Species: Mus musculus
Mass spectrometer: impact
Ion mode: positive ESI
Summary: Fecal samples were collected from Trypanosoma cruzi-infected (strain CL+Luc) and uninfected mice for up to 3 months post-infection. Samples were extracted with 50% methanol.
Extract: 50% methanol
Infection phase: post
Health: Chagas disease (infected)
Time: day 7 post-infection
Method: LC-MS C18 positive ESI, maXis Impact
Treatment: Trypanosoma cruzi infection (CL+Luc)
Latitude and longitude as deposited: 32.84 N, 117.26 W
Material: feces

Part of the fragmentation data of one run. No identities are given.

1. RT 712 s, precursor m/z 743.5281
741.5142 15
741.1747 33
740.8430 65
740.5084 100
740.2449 14
740.1762 67
737.5013 22
726.1667 20
725.8336 39
725.4997 43
679.4586 23
621.4193 15
563.3763 20
554.3702 16
525.3546 19
505.3340 21
496.8313 13
496.3321 24
467.8116 13
467.3096 30
447.2952 23
438.2895 27
409.7713 12
409.2694 28
389.2523 17
380.2487 14
175.1379 16
117.0969 17

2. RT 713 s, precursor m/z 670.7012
670.7002 100
668.4583 4
667.9507 7
667.7872 5
667.7011 19
667.4447 24
667.1960 25
656.6938 4
656.1955 6
649.4374 4
591.3861 5
577.3780 5
562.3763 5
533.3533 6
526.8434 4
504.3271 6
497.3217 5
490.3225 6
482.3173 4
475.3108 5
461.2935 4
453.3014 5
446.2889 7
439.2801 5
438.2921 5
388.2395 4
226.9580 5
133.0922 4

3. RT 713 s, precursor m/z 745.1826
745.1830 100
738.5132 3
737.5047 7
726.1686 5
725.8362 8
725.4993 7
679.4651 7
621.4196 6
583.3969 4
563.3779 4
554.3747 5
525.8544 3
525.3568 6
505.3352 5
496.8343 4
496.3328 8
467.8159 4
467.3122 8
447.2971 6
438.7916 3
438.2914 9
409.7720 4
409.2704 8
389.2540 5
380.2507 5
186.1298 3
175.1390 3
117.0974 4

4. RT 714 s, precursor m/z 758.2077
737.5040 90
723.4886 61
679.4666 64
665.4474 54
621.4213 71
563.3784 56
549.3666 54
547.3654 70
525.3522 61
518.3457 63
505.3378 67
496.3348 67
491.3217 56
489.3239 85
467.3127 71
460.3031 71
447.2954 100
438.2926 85
433.2799 69
431.2820 88
409.2699 60
402.2616 69
389.2542 65
375.2367 56
373.2426 52
175.1394 66
157.1278 59
117.0972 95

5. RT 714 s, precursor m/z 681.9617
681.9616 100
679.4557 5
678.4172 6
621.4236 4
620.4184 4
612.4160 4
598.4050 4
584.3914 5
583.3979 6
577.3824 4
569.3799 4
562.3770 5
554.3752 6
533.8516 4
525.3555 4
519.3345 6
496.3342 5
475.3116 4
461.2946 4
460.3064 4
453.2937 4
447.2914 5
439.2859 4
438.2892 5
417.2673 4
381.2377 4
175.1393 5
117.0972 6

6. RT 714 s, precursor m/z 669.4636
667.9435 19
667.7005 48
667.4495 91
667.2001 100
666.9543 76
666.7761 15
666.7068 44
666.4615 74
666.2073 72
665.9591 38
656.4504 12
613.4052 12
562.3695 11
555.3680 16
554.3813 13
526.3408 15
511.8424 14
511.3400 15
482.3183 12
447.2967 13
432.2735 11
424.2762 13
417.2684 13
410.2683 13
409.2688 12
226.9563 37
158.9707 21
117.0992 11

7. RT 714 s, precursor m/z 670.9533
670.9537 100
669.4377 21
667.9553 6
667.7040 11
667.4453 18
606.4055 4
562.3735 4
555.3644 6
533.3555 4
526.8503 4
511.3421 5
504.3312 6
497.3311 5
496.3380 4
490.3145 4
475.3086 5
468.3013 4
467.3121 5
463.2869 4
461.2986 5
453.7954 4
446.2872 5
417.2648 5
410.2556 5
388.2396 5
226.9554 4
117.0961 4
89.0672 4

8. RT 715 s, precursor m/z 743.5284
740.8486 43
740.5085 100
740.2473 39
740.1743 44
737.5011 71
725.8340 35
679.4633 63
621.4200 53
583.3966 34
563.3792 54
554.3741 48
525.8553 39
525.3538 61
505.3377 60
496.8340 44
496.3319 75
467.8114 41
467.3121 97
447.2968 70
438.7922 36
438.2903 85
409.7722 34
409.2697 78
389.2537 50
380.2482 40
186.1303 32
175.1384 40
117.0972 50

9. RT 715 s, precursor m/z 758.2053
737.5048 84
723.4869 59
679.4584 58
665.4472 64
607.4032 61
605.4053 58
576.3873 62
563.3787 60
547.3668 52
525.3525 75
518.3466 76
505.3365 64
496.3316 68
491.3212 62
489.3225 85
467.3107 94
460.3033 82
447.2945 62
438.2906 80
433.2808 68
431.2834 100
409.2682 58
402.2625 62
389.2523 59
186.1289 52
175.1381 86
157.1273 52
117.0973 96

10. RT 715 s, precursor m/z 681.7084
681.7080 100
679.4603 4
678.4321 7
678.2114 3
621.4055 3
584.3959 3
583.3955 3
563.3718 4
555.3626 3
554.3704 4
518.3430 3
512.3322 3
496.3326 3
490.3227 3
489.3191 2
482.3165 3
467.3124 4
453.7982 2
453.2914 3
447.2920 4
438.2909 4
424.2794 3
409.2698 3
380.2480 3
313.2020 3
157.1266 3
117.0973 3
99.0854 3

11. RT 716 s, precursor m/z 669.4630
667.6976 38
667.4435 98
667.1978 82
667.1114 19
666.9521 92
666.7111 49
666.4554 86
666.2081 100
665.9573 33
651.4302 21
649.4380 21
555.3596 18
533.3504 20
526.3448 20
519.3351 19
497.3269 25
496.3336 22
490.3116 23
453.2975 22
432.2685 22
424.2736 20
417.2682 25
388.2474 20
380.2522 19
226.9572 39
175.1380 27
158.9697 35
133.0923 20

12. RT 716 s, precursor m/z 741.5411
738.5048 38
737.5033 75
679.4597 64
621.4202 53
612.4164 26
583.8972 28
583.3939 34
563.3773 49
554.8757 33
554.3740 49
525.8534 34
525.3541 63
505.3346 52
496.8340 46
496.3326 100
467.8143 46
467.3111 95
447.2946 67
438.7929 44
438.2898 94
409.7712 36
409.2701 76
389.2520 61
380.2502 56
351.2269 29
186.1303 26
175.1374 38
117.0969 44

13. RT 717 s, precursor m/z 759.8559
759.8560 100
737.5018 4
723.4857 3
679.4634 3
665.4439 2
621.4152 3
554.3728 2
547.3660 4
525.3539 3
518.3445 3
505.3369 3
496.3307 4
489.3224 5
467.3094 4
460.8018 3
460.3033 4
447.2940 4
438.2903 4
433.2773 3
431.2828 4
409.2679 4
402.2639 3
389.2526 3
380.2497 2
375.2363 2
175.1376 3
117.0974 3
99.0871 3

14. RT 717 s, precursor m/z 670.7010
670.7004 100
667.4518 8
667.2021 6
606.3973 3
584.3864 3
555.3613 3
548.3542 3
547.3735 3
526.3406 3
504.3325 3
490.3168 3
489.3212 3
468.2990 4
467.3062 3
460.3043 3
447.2885 3
446.2810 3
432.2714 4
431.2704 3
417.2608 3
395.2516 3
389.2529 3
388.2462 4
381.2334 4
380.2505 3
233.1796 3
175.1394 3
117.0966 3

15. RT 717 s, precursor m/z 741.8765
740.2459 33
739.9942 28
737.5036 76
679.4594 74
621.4189 57
583.3948 41
563.3773 48
554.8734 31
554.3707 56
525.8528 44
525.3530 74
505.3346 64
496.8334 42
496.3314 90
467.8133 48
467.3122 100
447.2939 83
438.7929 48
438.2899 96
409.7700 34
409.2694 92
389.2543 56
380.2486 49
371.2440 31
351.2272 34
175.1374 38
157.1098 29
117.0967 44

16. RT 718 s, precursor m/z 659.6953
659.6943 100
656.9378 4
656.6960 15
656.4393 14
656.1888 22
655.9362 5
591.3873 3
562.3697 6
540.8624 3
540.3604 4
533.3451 3
526.3471 5
511.3335 4
496.3278 5
482.3145 4
467.3115 3
460.2983 4
453.2981 5
447.2947 3
446.2859 5
424.2725 8
419.2620 4
417.2697 3
410.2608 4
226.9555 3
175.1395 4
133.0897 3
117.0998 3

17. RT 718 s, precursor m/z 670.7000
670.7000 100
667.4539 6
667.2036 4
591.3982 3
562.3720 3
540.3564 3
526.8514 3
511.3343 3
497.3239 3
496.3273 5
490.3138 3
489.3211 3
482.3133 3
467.3067 3
447.2884 4
446.2899 4
438.2860 4
431.2831 3
424.2768 3
417.2650 3
410.2589 3
409.2702 3
395.2530 3
389.2490 3
388.2448 3
177.1162 3
175.1365 3
133.0910 3

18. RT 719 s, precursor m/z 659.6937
659.6945 100
657.1969 3
656.9373 4
656.6925 6
656.4443 9
656.1885 11
645.4405 3
645.1873 3
583.3992 3
555.3664 4
554.3733 3
547.3605 3
540.3522 3
526.3466 3
525.3608 5
511.3401 6
504.3315 3
497.3239 3
496.3264 5
482.3136 3
453.2946 3
447.2916 4
446.2886 3
424.2756 5
409.2646 3
402.2568 3
226.9568 4
117.0968 3

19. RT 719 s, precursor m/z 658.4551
656.9485 17
656.6995 46
656.4376 67
656.1872 100
655.9394 60
655.4284 14
651.4327 12
598.3990 13
576.8875 12
562.3721 12
555.3593 13
554.3726 15
540.3591 18
526.8480 13
525.3476 23
511.3239 12
505.3405 17
504.3306 16
496.3349 19
482.3149 24
453.2944 18
446.2922 13
439.2958 11
438.2935 17
433.2825 15
424.2713 16
410.2605 14
402.2604 11

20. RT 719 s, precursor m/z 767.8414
766.0095 3
765.7711 4
765.5215 8
765.2659 3
765.1909 8
764.8539 11
764.5210 13
764.1825 12
746.5172 4
746.1852 14
745.8469 42
745.5135 67
745.1805 100
744.8452 96
226.9552 7
117.0964 4

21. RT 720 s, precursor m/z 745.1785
745.1788 100
738.5034 3
737.4990 6
679.4578 5
621.4162 5
583.3911 3
563.3746 4
554.8726 3
554.3719 5
525.8530 3
525.3523 6
505.3340 5
496.8318 4
496.3312 7
467.8102 4
467.3089 8
447.2927 6
438.7913 4
438.2886 8
409.7707 3
409.2675 7
389.2520 4
380.2476 5
371.2429 2
351.2287 2
186.1281 3
175.1376 3
117.0968 4

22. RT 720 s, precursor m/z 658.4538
656.9415 17
656.6884 37
656.4422 100
656.1901 79
655.9376 67
651.4274 21
642.4216 22
591.3846 18
555.3673 22
554.8788 21
533.3405 19
526.3433 19
525.8519 21
525.3522 23
511.3366 26
496.8354 16
496.3304 21
482.3142 36
467.3087 25
454.2975 17
453.7897 18
453.2963 20
445.2856 17
431.2760 17
417.2668 28
409.2657 18
388.2444 17
133.0899 16

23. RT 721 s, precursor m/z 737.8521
735.4543 26
679.4562 60
621.4184 57
583.3925 33
563.3750 67
554.3713 40
525.8551 33
525.3518 57
505.3356 81
496.3312 84
467.8142 31
467.3099 65
447.2939 83
438.7910 28
438.2908 100
409.2683 78
389.2515 70
380.2476 60
371.2421 36
351.2287 30
233.1779 38
186.1279 40
175.1377 65
157.1275 42
157.1090 26
117.0964 58
115.0811 33
99.0874 27

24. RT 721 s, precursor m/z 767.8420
765.5142 6
765.2701 4
765.1942 6
765.0178 3
764.8558 10
764.5206 19
764.1864 12
746.5194 5
746.1820 14
745.8481 32
745.5138 61
745.1788 100
744.8452 88
226.9560 8
175.1386 3
158.9686 3

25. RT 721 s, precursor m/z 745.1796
745.1796 100
738.5052 2
737.4993 5
680.4621 2
679.4612 5
621.4191 5
583.3936 3
563.3773 4
554.8746 3
554.3730 4
525.8544 4
525.3517 7
505.3351 5
496.8331 4
496.3307 8
467.8142 4
467.3107 8
447.2933 6
438.7924 4
438.2897 8
409.7704 2
409.2694 6
389.2522 4
380.2481 4
351.2283 2
186.1287 3
175.1374 3
117.0971 4

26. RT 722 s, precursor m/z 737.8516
679.4583 69
621.4185 75
612.4149 33
583.3971 43
563.3748 82
554.8771 29
554.3719 52
525.3515 67
505.3354 83
496.8307 38
496.3299 87
467.8119 32
467.3109 93
447.2935 100
438.7897 36
438.2896 98
409.2690 91
389.2541 72
380.2488 57
371.2412 34
351.2277 27
313.2000 27
233.1769 37
186.1289 38
175.1375 73
157.1271 44
157.1100 31
117.0972 73

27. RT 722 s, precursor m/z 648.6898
648.6865 100
646.9307 4
646.4271 10
645.9322 6
645.6848 16
645.4324 20
645.1832 21
634.4211 4
633.9196 3
591.3892 3
562.3635 5
547.3604 5
518.8489 4
518.3462 5
511.3410 4
505.3362 6
504.8319 4
504.3284 6
482.3083 4
467.8111 4
467.3082 6
453.2947 4
438.2842 5
431.2831 6
424.2790 4
402.2660 4
388.2509 3
175.1383 4

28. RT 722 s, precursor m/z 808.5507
808.5533 100
760.1832 3
759.8550 4
759.5192 5
744.8470 3
737.4987 3
679.4606 3
621.4142 3
620.4129 3
562.3717 4
533.3499 4
525.3517 3
505.3342 3
504.8290 3
504.3328 3
496.3307 4
475.3100 5
467.3129 3
447.2910 5
446.2869 3
417.2634 4
389.2507 3
388.2424 4
380.2483 3
186.1281 3
175.1372 5
157.1274 3
117.0964 4

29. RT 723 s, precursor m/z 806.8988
795.5478 44
760.1861 47
759.8499 60
737.5025 50
591.3910 53
563.3781 45
562.3704 61
533.8500 48
533.3435 57
525.3583 49
505.3343 44
504.3285 64
496.3277 71
482.3180 54
475.3051 71
467.3088 55
447.2928 52
446.2870 66
438.2843 100
417.2713 50
409.2740 43
389.2519 52
388.2436 47
380.2493 47
186.1287 47
175.1365 87
117.0975 72
115.0808 50

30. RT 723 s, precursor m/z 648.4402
648.4390 100
646.9324 6
646.4263 8
646.1866 4
645.9295 4
645.6910 10
645.4359 17
645.1832 15
644.9344 9
569.3661 3
554.3711 5
547.3569 4
533.3563 4
525.3572 9
496.3295 4
489.3228 9
475.3071 4
468.2992 3
467.3117 4
453.2881 4
438.2933 3
417.2637 4
409.2666 5
405.2463 3
373.2378 5
313.2003 4
157.1257 4
117.0983 5

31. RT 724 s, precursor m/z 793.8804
793.8799 100
745.8527 5
745.5206 8
745.1819 11
744.8481 10
737.5068 3
679.4576 4
569.3748 3
540.3605 4
525.3584 3
511.8396 3
511.3389 5
496.3317 4
482.3152 4
467.3106 6
453.2971 3
447.2946 4
438.2911 6
419.2639 3
409.2704 3
395.2514 3
380.2525 3
366.2328 4
175.1385 3
172.1148 3
157.1259 3
117.0967 5
99.0864 4

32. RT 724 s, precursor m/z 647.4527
645.9321 25
645.6840 48
645.4362 70
645.1863 100
644.9365 65
605.4021 14
562.3739 19
554.3681 12
540.3549 12
519.3329 13
504.3269 15
489.3182 15
460.3053 16
438.2946 20
431.7886 12
417.2690 14
410.2775 11
409.2739 14
402.2586 14
395.2608 12
380.2441 14
371.2414 16
337.2123 13
175.1366 15

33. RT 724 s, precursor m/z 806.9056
795.5460 59
759.8514 63
759.5275 42
737.5040 69
679.4617 68
621.4247 53
563.3824 52
562.3660 71
533.3482 81
505.3396 93
504.3281 99
496.3345 69
475.3086 75
467.8119 44
467.3146 47
447.2949 81
446.2862 80
438.2967 54
417.2662 76
409.2689 47
405.2489 58
388.2469 64
233.1799 48
175.1403 85
157.1263 63
133.0908 56
117.0973 100
99.0878 69

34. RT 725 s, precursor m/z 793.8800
793.8793 100
745.8475 3
745.5135 8
745.1812 10
744.8475 8
737.5016 3
709.4759 3
679.4585 3
598.3973 3
569.3788 3
554.3749 3
540.3583 3
525.3547 4
511.8351 3
511.3377 4
496.3306 4
482.3147 5
467.3130 5
453.2957 4
447.2964 4
438.2882 4
424.2745 4
419.2631 3
409.2681 4
380.2491 3
175.1367 3
157.1269 3
117.0976 4

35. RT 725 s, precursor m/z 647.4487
645.6815 53
645.4346 100
645.1880 92
644.9286 63
562.3726 32
540.3635 23
533.8517 26
533.3456 27
525.8490 23
525.3554 25
518.3470 43
504.3331 30
496.3347 47
489.3153 26
482.3212 24
475.3139 24
467.3138 37
463.2875 27
453.2960 37
438.7940 32
438.2841 36
431.2805 27
417.2691 24
409.2656 36
395.2592 32
388.7479 24
380.2452 33
359.2234 23

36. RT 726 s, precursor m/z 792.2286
767.5181 58
745.5167 94
745.1819 90
744.8446 100
737.5021 44
679.4589 42
569.3792 52
563.3766 39
540.3588 72
511.3371 65
505.3339 43
496.3317 55
482.3170 63
467.3103 74
453.7950 39
453.2961 68
447.2923 42
438.2896 79
424.2734 57
419.2633 37
409.2682 37
395.2524 51
233.1800 40
186.1290 39
175.1376 63
157.1278 53
117.0975 65
99.0875 49

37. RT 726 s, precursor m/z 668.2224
666.7146 36
666.4550 53
666.2080 100
665.9556 68
648.9468 26
648.6877 36
648.4342 26
639.3945 36
621.4143 40
592.8853 29
592.3817 31
583.3973 34
563.3707 29
554.3769 48
525.3495 45
505.3223 32
496.3282 52
476.2977 26
467.8116 28
467.3136 50
447.2894 31
438.2907 28
425.2668 31
409.2622 27
389.2483 38
380.2472 30
226.9557 68
158.9702 31

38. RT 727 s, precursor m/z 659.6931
659.6930 100
653.4077 3
605.4014 3
599.3928 3
563.3744 3
554.3751 4
547.3654 3
533.3470 3
525.8505 3
525.3501 4
518.3347 3
496.3318 5
483.3107 3
468.3020 3
467.8103 4
467.3076 5
460.3035 3
454.2923 3
447.2935 4
438.2917 5
431.2841 3
409.2705 5
402.2607 3
389.2522 3
380.2488 4
363.1984 2
175.1368 4
117.0975 4

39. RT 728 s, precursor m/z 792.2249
767.5096 46
745.1799 73
744.8464 53
737.5051 44
709.4725 41
679.4620 55
651.4308 41
621.4214 41
569.3766 47
540.3566 57
525.3505 45
511.3389 65
505.3342 52
496.3329 61
482.3162 78
467.3144 67
453.2966 52
447.2953 59
438.2919 57
424.2791 46
419.2590 45
409.2714 52
389.2536 41
233.1784 43
175.1381 74
157.1281 51
117.0973 100
99.0871 44

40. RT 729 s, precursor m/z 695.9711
695.9705 100
693.4639 22
693.2177 28
692.9644 62
692.7160 47
692.4666 44
681.9633 8
681.7039 12
681.4555 11
659.6885 9
612.4094 8
584.3891 7
555.3561 7
525.3521 9
497.3232 7
496.3317 7
447.2935 10
446.2941 7
439.2819 11
424.2796 7
410.2603 7
409.2616 7
381.2423 7
233.1794 8
226.9538 12
175.1395 14
133.0924 8
117.0965 10

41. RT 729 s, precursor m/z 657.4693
653.4066 66
595.3615 65
583.3910 71
570.3679 79
554.3727 67
541.3480 55
526.3464 54
525.8517 83
525.3499 85
512.8333 56
512.3312 59
505.3378 78
496.8367 57
496.3317 69
489.3247 80
482.3109 70
468.3073 71
467.3134 93
460.2976 55
438.7914 62
438.2887 81
431.2852 71
429.2828 54
409.2668 85
380.2487 88
373.2446 54
367.2225 68
117.0965 100

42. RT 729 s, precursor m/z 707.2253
707.2258 100
705.4684 8
704.4799 8
704.2236 7
703.9688 9
703.7262 12
679.4583 5
641.4288 6
606.3970 5
584.3851 6
526.3409 5
525.3509 5
519.3311 7
505.3374 6
504.3241 5
490.3130 5
461.2933 6
447.2888 8
438.2881 5
431.2777 5
409.2713 5
389.2591 5
133.0892 6
117.0958 12
115.0813 6
99.0867 7
89.0673 5
87.0508 5

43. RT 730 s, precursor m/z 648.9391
648.9408 100
647.4346 10
635.4172 4
621.4185 5
606.4025 5
584.3973 4
569.3821 4
554.3726 4
547.3610 5
540.3588 4
533.3454 4
526.3436 5
525.3575 5
519.3373 5
518.3477 4
497.3300 4
490.3074 5
489.3247 4
468.3109 5
467.3099 5
460.3041 4
447.2903 8
438.2888 7
431.2798 7
410.2663 4
409.2720 6
402.2593 4
117.0968 6

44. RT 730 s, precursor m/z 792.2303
767.5120 49
745.1797 57
737.4985 53
679.4617 54
651.4304 49
621.4179 49
598.3955 50
569.3773 46
540.3573 81
525.3567 44
511.3373 73
505.3342 49
496.3344 59
482.3148 80
477.3037 43
467.3081 62
453.7958 43
453.2953 64
438.2893 77
424.2780 48
419.2654 77
409.2694 54
395.2524 46
233.1793 63
175.1383 71
157.1276 57
117.0977 100
115.0815 54

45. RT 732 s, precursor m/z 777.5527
775.2066 47
774.8672 78
774.5347 84
774.1965 62
759.8555 45
737.4961 46
723.4853 42
621.4215 41
554.3735 42
549.3605 39
525.3527 48
518.3492 44
505.3382 50
496.3318 57
489.3287 54
467.3123 53
460.3026 64
447.2989 59
438.2885 56
431.2817 50
409.2721 40
402.2654 39
389.2560 42
380.2467 42
186.1291 43
175.1387 74
157.1287 54
117.0974 100

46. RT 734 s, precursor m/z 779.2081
779.2053 100
777.0187 5
776.7728 6
776.5215 4
759.8593 4
759.5211 4
737.4991 3
679.4630 5
621.4215 5
607.4041 4
547.3655 6
525.3524 5
496.8398 4
496.3329 6
491.3207 3
489.3276 4
467.3113 5
460.3046 5
447.2951 4
438.2943 4
431.2828 6
409.2692 6
402.2594 5
389.2555 3
344.2213 3
233.1769 5
175.1373 5
117.0970 6

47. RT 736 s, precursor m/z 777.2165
774.8615 80
774.5269 72
774.1826 47
759.8641 47
740.0007 60
665.4500 46
554.3734 51
525.3633 84
518.3456 79
496.3245 82
491.3228 65
489.3205 100
467.2996 76
447.2941 48
438.2899 51
409.2699 57
389.2590 65
226.9543 44
177.1223 61
175.1390 62
157.1302 58
87.0522 50
